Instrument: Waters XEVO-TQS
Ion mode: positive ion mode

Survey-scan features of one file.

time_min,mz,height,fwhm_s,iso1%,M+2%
4.91,645.540,6.4e6,12,-,-
4.93,143.228,6.8e6,39,-,-
4.93,143.164,6.6e6,31,-,-
4.95,143.292,7.4e6,34,-,-
4.95,142.908,7.1e6,31,-,-
4.95,142.780,6.7e6,25,-,-
4.95,645.348,6.2e6,10,-,-
4.98,143.036,7.3e6,37,-,-
4.98,143.100,6.8e6,28,-,-
4.98,298.772,6.2e6,16,-,-
5.00,299.092,1.0e7,13,-,-
5.00,298.964,9.3e6,12,-,-
5.00,299.156,8.4e6,14,-,-
5.00,299.220,7.6e6,11,-,-
5.00,299.028,7.5e6,17,-,-
5.00,142.844,6.6e6,37,-,-
5.00,299.348,6.3e6,10,-,-
5.00,298.644,5.9e6,16,-,-
5.01,298.900,8.4e6,13,-,-
5.01,298.836,8.0e6,14,-,-
5.01,94.812,7.5e6,15,-,-
5.01,95.068,7.5e6,17,-,-
5.01,69.002,6.9e6,18,-,-
5.03,111.847,5.9e7,15,-,-
5.03,112.296,5.5e7,15,-,-
5.03,112.360,4.1e7,15,-,-
5.03,244.343,1.1e7,18,-,-
5.03,69.066,8.8e6,15,-,-
5.03,487.529,7.0e6,13,-,-
5.03,406.407,6.6e6,25,-,-
5.03,335.078,6.5e6,16,-,-
5.03,68.682,6.3e6,18,-,-
5.05,151.809,2.8e7,18,-,-
5.05,152.386,1.9e7,19,-,-
5.05,244.215,9.9e6,16,-,-
5.05,68.810,9.7e6,15,-,-
5.05,68.874,9.4e6,15,-,-
5.05,243.639,9.0e6,16,-,-
5.05,299.284,8.6e6,10,-,-
5.05,94.876,7.8e6,16,-,-
5.05,113.192,6.5e6,15,-,-
5.05,94.684,6.4e6,18,-,-
5.05,69.322,6.4e6,11,-,-
5.06,112.040,7.3e7,16,-,-
5.06,112.104,6.7e7,15,-,-
5.06,111.911,6.6e7,15,-,-
5.06,112.232,6.5e7,15,-,-
5.06,111.976,6.5e7,15,-,-
5.06,112.168,6.4e7,15,-,-
5.06,111.719,5.6e7,16,-,-
5.06,111.783,5.6e7,15,-,-
5.06,111.655,4.6e7,16,-,-
5.06,111.591,3.9e7,15,-,-
5.06,152.065,3.0e7,18,-,-
5.06,152.001,2.9e7,19,-,-
5.06,151.937,2.8e7,19,-,-
5.06,152.322,2.6e7,16,-,-
5.06,111.527,2.5e7,15,-,-
5.06,112.424,2.5e7,15,-,-
5.06,151.553,1.9e7,16,-,-
5.06,243.959,1.1e7,18,-,-
5.06,152.450,1.0e7,18,-,-
5.06,152.514,9.8e6,17,-,-
5.06,111.463,8.6e6,13,-,-
5.06,113.256,7.1e6,14,-,-
5.06,69.130,7.0e6,16,-,-
5.06,487.465,6.9e6,14,-,-
5.06,142.651,6.1e6,34,-,-
5.08,487.209,1.3e7,14,-,-
5.08,487.017,1.0e7,13,-,-
5.08,486.889,9.4e6,13,-,-
5.08,487.337,9.2e6,13,-,-
5.08,486.761,8.1e6,14,-,-
5.08,69.258,7.8e6,17,-,-
5.08,68.938,7.7e6,13,-,-
5.08,113.000,6.6e6,17,-,-
5.10,244.023,1.1e7,17,-,-
5.10,244.279,1.1e7,17,-,-
5.10,486.953,1.0e7,13,-,-
5.10,244.407,9.8e6,15,-,-
5.10,487.273,9.6e6,12,-,-
5.10,486.825,8.9e6,13,-,-
5.10,487.081,8.2e6,14,-,-
5.10,487.401,7.7e6,13,-,-
5.10,244.471,7.2e6,12,-,-
5.10,94.748,6.6e6,16,-,-
5.10,95.196,6.2e6,16,-,-
5.11,152.257,2.8e7,17,-,-
5.11,151.745,2.7e7,18,-,-
5.11,243.895,1.2e7,16,-,-
5.11,243.703,8.1e6,16,-,-
5.11,113.064,6.9e6,18,-,-
5.11,348.589,6.6e6,18,-,-
5.13,152.193,3.3e7,15,-,-
5.13,152.129,3.1e7,18,-,-
5.13,151.681,2.8e7,18,-,-
5.13,151.617,2.4e7,18,-,-
5.13,135.863,2.4e7,19,-,-
5.13,244.151,1.2e7,16,-,-
5.13,243.767,9.6e6,17,-,-
5.13,243.831,9.6e6,17,-,-
5.13,112.488,9.4e6,15,-,-
5.13,142.972,8.2e6,23,-,-
5.13,68.746,7.3e6,19,-,-
5.13,113.128,6.6e6,13,-,-
5.13,151.489,6.6e6,21,-,-
5.13,112.808,6.1e6,18,-,-
5.13,95.004,5.8e6,19,-,-
5.15,348.140,2.4e7,18,-,-
5.15,347.756,1.9e7,18,-,-
5.15,347.692,1.9e7,19,-,-
5.15,347.628,1.7e7,18,-,-
5.15,487.145,1.2e7,13,-,-
5.15,244.087,1.2e7,16,-,-
5.15,136.439,9.9e6,20,-,-
5.15,406.343,7.1e6,14,-,-
5.16,136.119,2.6e7,21,-,-
5.16,348.653,7.1e6,15,-,-
5.16,95.132,6.1e6,17,-,-
5.16,406.151,5.9e6,16,-,-
5.18,151.873,2.8e7,18,-,-
5.18,347.564,1.4e7,18,-,-
5.18,348.460,1.2e7,18,-,-
5.18,69.963,5.9e6,58,-,-
5.20,348.268,2.5e7,17,-,-
5.20,348.204,2.1e7,18,-,-
5.20,406.087,6.4e6,16,-,-
5.21,348.012,2.1e7,17,-,-
5.21,348.332,2.1e7,18,-,-
5.21,347.820,2.0e7,18,-,-
5.21,135.607,1.9e7,25,-,-
5.21,136.504,6.7e6,14,-,-
5.23,348.076,2.2e7,18,-,-
5.23,347.948,2.2e7,17,-,-
5.23,347.884,2.2e7,19,-,-
5.23,348.396,1.7e7,19,-,-
5.23,348.525,8.7e6,18,-,-
5.25,347.500,5.8e6,14,-,-
5.51,68.938,9.5e6,20,-,-
5.51,385.213,7.0e6,20,-,-
5.51,68.618,6.7e6,19,-,-
5.53,69.258,8.5e6,16,-,-
5.53,68.682,7.9e6,19,-,-
5.55,68.810,8.5e6,20,-,-
5.55,385.278,7.7e6,17,-,-
5.55,384.893,7.4e6,17,-,-
5.55,385.470,6.1e6,8,-,-
5.55,384.957,5.9e6,23,-,-
5.56,384.765,6.7e6,17,-,-
5.56,385.406,5.9e6,12,-,-
5.58,68.874,1.0e7,18,-,-
5.58,69.130,7.6e6,21,-,-
5.58,385.149,7.2e6,20,-,-
5.58,385.085,7.0e6,17,-,-
5.58,377.978,6.6e6,9,-,-
5.58,385.021,6.3e6,14,-,-
5.61,69.002,8.2e6,21,-,-
5.63,68.746,8.8e6,18,-,-
5.63,69.066,8.6e6,23,-,-
5.63,69.194,8.5e6,20,-,-
5.63,68.554,7.1e6,14,-,-
5.66,125.104,5.9e6,29,-,-
5.76,375.801,6.6e6,33,-,-
5.78,153.154,6.9e6,21,-,-
5.81,376.057,8.2e6,17,-,-
5.81,376.121,8.2e6,31,-,-
5.81,376.249,7.9e6,13,-,-
5.81,375.993,7.7e6,23,-,-
5.81,375.929,7.2e6,35,-,-
5.81,376.442,7.1e6,21,-,-
5.81,375.865,6.1e6,37,-,-
5.85,376.506,6.6e6,15,-,-
5.86,376.185,8.7e6,41,-,-
5.86,376.377,7.6e6,23,-,-
5.86,376.570,6.6e6,26,-,-
5.88,390.080,1.7e7,16,-,-
5.88,376.313,7.3e6,39,-,-
5.88,391.296,6.5e6,19,-,-
5.88,390.720,6.5e6,20,-,-
5.90,391.360,6.3e6,16,-,-
5.90,136.632,5.8e6,30,-,-
5.92,137.144,7.9e6,42,-,-
5.95,153.026,6.1e6,21,-,-
5.98,137.208,7.3e6,39,-,-
5.98,391.104,6.5e6,17,-,-
6.00,136.888,7.0e6,45,-,-
6.00,136.824,6.5e6,54,-,-
6.02,137.080,7.4e6,26,-,-
6.02,136.952,7.0e6,33,-,-
6.02,137.016,6.5e6,38,-,-
6.02,137.272,6.2e6,23,-,-
6.03,267.652,6.5e6,82,-,-
6.10,58.883,6.2e7,96,-,-
6.10,59.139,5.9e7,112,-,-
6.10,58.755,5.3e7,118,-,-
6.10,58.563,3.5e7,88,-,-
6.10,69.258,7.4e6,18,-,-
6.10,69.002,6.3e6,30,-,-
6.12,68.682,6.3e6,17,-,-
6.13,68.810,8.5e6,19,-,-
6.13,69.130,7.1e6,26,-,-
6.13,507.057,6.5e6,27,-,-
6.13,507.313,5.9e6,32,-,-
6.15,68.938,8.1e6,33,-,-
6.15,259.071,5.9e6,23,-,-
6.17,507.185,5.8e6,28,-,-
6.18,183.060,1.5e7,15,-,-
6.18,183.381,1.4e7,19,-,-
6.18,182.932,1.2e7,22,-,-
6.18,182.868,1.2e7,18,-,-
6.18,507.121,7.0e6,22,-,-
6.20,182.292,7.7e7,22,-,-
6.20,182.484,6.0e7,21,-,-
6.20,181.780,5.6e7,21,-,-
6.20,182.548,4.1e7,20,-,-
6.20,182.676,1.6e7,22,-,-
6.20,183.445,1.4e7,19,-,-
6.20,183.252,1.3e7,21,-,-
6.20,83.220,1.3e7,21,-,-
6.20,82.708,1.2e7,23,-,-
6.20,182.996,1.2e7,20,-,-
6.20,182.804,1.1e7,21,-,-
6.20,82.772,1.1e7,25,-,-
6.20,82.580,7.0e6,28,-,-
6.20,152.898,6.3e6,27,-,-
6.20,153.090,6.1e6,45,-,-
6.20,152.834,6.1e6,39,-,-
6.20,506.801,6.0e6,10,-,-
6.20,470.818,5.8e6,15,-,-
6.22,182.100,8.0e7,21,-,-
6.22,182.036,7.9e7,19,-,-
6.22,182.356,7.6e7,21,-,-
6.22,182.612,2.6e7,21,-,-
6.22,100.064,1.8e7,21,-,-
6.22,100.128,1.7e7,20,-,-
6.22,99.871,1.7e7,20,-,-
6.22,99.935,1.6e7,21,-,-
6.22,99.807,1.6e7,20,-,-
6.22,100.320,1.5e7,17,-,-
6.22,183.188,1.4e7,24,-,-
6.22,99.743,1.3e7,21,-,-
6.22,182.740,1.0e7,22,-,-
6.22,153.218,7.2e6,28,-,-
6.22,68.874,6.6e6,35,-,-
6.22,183.573,6.5e6,23,-,-
6.22,506.865,6.4e6,20,-,-
6.22,68.618,6.1e6,17,-,-
6.22,111.783,5.9e6,12,-,-
6.23,182.420,7.5e7,20,-,-
6.23,181.972,7.3e7,20,-,-
6.23,181.844,6.5e7,20,-,-
6.23,181.716,4.5e7,21,-,-
6.23,100.192,1.8e7,22,-,-
6.23,100.256,1.8e7,17,-,-
6.23,99.999,1.8e7,24,-,-
6.23,99.615,9.4e6,16,-,-
6.23,183.509,8.2e6,23,-,-
6.25,182.164,8.3e7,22,-,-
6.25,182.228,8.1e7,19,-,-
6.25,181.908,6.4e7,21,-,-
6.25,181.651,3.3e7,19,-,-
6.25,183.316,1.4e7,13,-,-
6.25,183.124,1.3e7,22,-,-
6.25,100.384,1.3e7,19,-,-
6.25,181.587,7.4e6,19,-,-
6.25,153.026,6.1e6,35,-,-
6.27,82.900,1.3e7,23,-,-
6.27,83.028,1.2e7,23,-,-
6.27,83.156,1.1e7,24,-,-
6.27,99.679,1.1e7,23,-,-
6.27,83.284,1.1e7,21,-,-
6.27,82.964,1.1e7,22,-,-
6.27,82.644,1.0e7,23,-,-
6.28,82.836,1.1e7,25,-,-
6.28,100.448,8.7e6,18,-,-
6.28,83.348,7.9e6,25,-,-
6.30,152.962,7.0e6,27,-,-
6.32,83.092,1.2e7,26,-,-
6.32,83.412,6.2e6,21,-,-
6.33,97.310,6.5e6,45,-,-
6.33,391.488,6.0e6,26,-,-
6.37,139.321,1.2e7,27,-,-
6.37,138.681,1.1e7,26,-,-
6.37,138.617,9.7e6,24,-,-
6.37,390.848,8.9e6,22,-,-
6.38,390.336,2.4e7,18,-,-
6.38,389.952,2.3e7,17,-,-
6.38,390.528,2.0e7,21,-,-
6.38,389.824,1.9e7,19,-,-
6.38,138.809,1.4e7,25,-,-
6.38,138.873,1.4e7,25,-,-
6.38,390.720,9.7e6,25,-,-
6.38,390.784,8.4e6,27,-,-
6.38,391.104,7.2e6,24,-,-
6.38,97.182,6.7e6,41,-,-
6.38,390.912,6.3e6,54,-,-
6.40,390.208,2.7e7,18,-,-
6.40,390.080,2.6e7,21,-,-
6.40,390.272,2.6e7,23,-,-
6.40,390.400,2.1e7,24,-,-
6.40,389.888,1.9e7,17,-,-
6.40,389.760,1.8e7,10,-,-
6.40,390.592,1.4e7,23,-,-
6.40,390.656,1.3e7,19,-,-
6.40,139.449,7.7e6,31,-,-
6.40,391.296,7.6e6,25,-,-
6.42,390.016,2.8e7,18,-,-
6.42,390.144,2.7e7,17,-,-
6.42,390.464,2.4e7,18,-,-
6.42,138.937,1.4e7,27,-,-
6.42,139.001,1.4e7,24,-,-
6.42,139.257,1.4e7,27,-,-
6.42,139.385,1.0e7,27,-,-
6.42,391.424,8.1e6,21,-,-
6.42,389.696,8.0e6,28,-,-
6.42,390.976,7.7e6,33,-,-
6.42,391.168,7.2e6,37,-,-
6.42,391.360,7.0e6,20,-,-
6.42,391.040,6.9e6,27,-,-
6.42,391.232,6.1e6,60,-,-
6.43,139.065,1.4e7,27,-,-
6.43,118.508,6.5e6,23,-,-
6.45,139.129,1.4e7,27,-,-
6.45,139.513,6.4e6,22,-,-
6.47,139.193,1.5e7,26,-,-
6.47,138.745,1.3e7,27,-,-
6.50,193.114,5.9e6,76,-,-
6.50,97.118,5.9e6,52,-,-
6.52,446.040,7.6e6,17,-,-
6.53,166.794,1.1e7,23,-,-
6.53,446.424,7.1e6,11,-,-
6.53,446.360,5.8e6,16,-,-
6.55,167.115,1.1e7,22,-,-
6.55,167.371,1.1e7,20,-,-
6.55,166.987,1.0e7,22,-,-
6.55,167.307,1.0e7,21,-,-
6.55,166.923,1.0e7,25,-,-
6.55,166.859,9.5e6,26,-,-
6.55,167.243,9.5e6,28,-,-
6.55,167.435,9.1e6,23,-,-
6.55,166.730,8.0e6,29,-,-
6.58,446.296,7.8e6,21,-,-
6.60,167.179,9.0e6,24,-,-
6.60,167.499,6.6e6,14,-,-
6.62,556.548,1.8e7,105,-,-
6.62,267.716,7.4e6,102,-,-
6.63,166.666,8.3e6,24,-,-
6.67,556.035,1.7e7,109,-,-
6.68,167.051,1.0e7,23,-,-
6.70,556.100,1.8e7,112,-,-
6.70,555.908,1.2e7,108,-,-
6.70,169.292,8.7e6,32,-,-
6.70,108.709,6.4e6,47,-,-
6.73,336.935,1.3e7,46,-,-
6.75,108.966,6.6e6,125,-,-
6.75,192.858,5.9e6,56,-,-
6.77,108.773,6.3e6,65,-,-
6.78,337.511,1.1e7,46,-,-
6.78,108.837,6.7e6,82,-,-
6.78,109.286,6.5e6,71,-,-
6.80,556.228,1.9e7,109,-,-
6.80,336.871,1.2e7,49,-,-
6.80,168.716,9.6e6,42,-,-
6.80,336.743,8.6e6,33,-,-
6.80,109.222,7.5e6,124,-,-
6.80,267.844,7.2e6,144,-,-
6.82,108.901,6.8e6,61,-,-
6.82,113.128,6.7e6,27,-,-
6.83,169.036,1.1e7,45,-,-
6.83,336.807,1.0e7,42,-,-
6.83,109.094,7.2e6,49,-,-
6.83,471.074,6.7e6,84,-,-
6.83,471.010,6.7e6,83,-,-
6.85,168.780,1.2e7,29,-,-
6.85,337.703,6.8e6,44,-,-
6.85,113.000,6.4e6,25,-,-
6.85,337.767,6.3e6,37,-,-
6.87,337.319,1.5e7,40,-,-
6.87,471.202,6.7e6,92,-,-
6.88,337.639,9.5e6,33,-,-
6.88,168.652,8.6e6,40,-,-
6.90,337.063,1.5e7,47,-,-
6.90,337.255,1.4e7,46,-,-
6.90,337.447,1.2e7,46,-,-
6.90,169.100,1.0e7,42,-,-
6.90,168.972,9.0e6,46,-,-
6.90,431.378,8.5e6,34,-,-
6.90,430.802,6.6e6,54,-,-
6.92,58.691,5.1e7,96,-,-
6.92,168.844,1.0e7,35,-,-
6.93,59.011,6.7e7,96,-,-
6.93,59.331,4.6e7,76,-,-
6.93,337.383,1.5e7,35,-,-
6.93,337.191,1.5e7,50,-,-
6.93,336.999,1.4e7,46,-,-
6.93,592.977,1.2e7,17,-,-
6.93,593.553,1.2e7,15,-,-
6.93,337.575,1.1e7,42,-,-
6.93,168.908,1.1e7,43,-,-
6.93,430.930,7.2e6,53,-,-
